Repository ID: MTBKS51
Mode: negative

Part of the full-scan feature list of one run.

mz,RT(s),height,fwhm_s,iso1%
303.076,133,8.3e1,3,-
362.032,135,1.0e2,4,-
536.109,139,8.5e2,3,-
538.112,139,1.3e2,3,-
589.023,139,9.5e1,3,-
464.070,144,2.1e2,3,-
481.055,144,2.0e2,3,20
502.038,144,6.4e1,3,-
224.055,145,4.9e2,3,-
163.041,145,1.3e2,3,-
208.063,146,2.0e2,4,-
303.072,148,2.0e2,3,-
309.069,152,8.8e1,2,-
865.977,155,4.6e2,3,38
813.065,155,4.0e2,3,33
463.050,155,3.8e2,4,27
485.987,155,3.0e2,3,20
409.038,155,2.9e2,5,-
504.948,155,2.3e2,5,22
837.030,155,2.0e2,3,-
410.040,155,1.6e2,3,-
786.019,155,9.1e1,3,-
1277.032,155,8.6e1,2,107
733.104,155,7.7e1,3,-
408.025,155,2.3e3,4,-
407.034,155,2.2e3,4,-
406.508,155,1.1e3,2,-
406.639,155,8.8e2,2,-
406.333,155,6.6e2,2,-
1274.020,155,2.4e2,2,61
479.043,155,2.0e2,4,20
851.022,155,1.9e2,3,34
835.045,155,1.8e2,3,38
1273.024,155,1.6e2,3,-
477.022,155,1.5e2,4,-
868.980,155,1.3e2,4,-
259.015,155,9.8e1,3,-
248.849,155,6.7e1,3,-
407.311,155,6.4e1,4,-
858.122,155,6.1e1,3,-
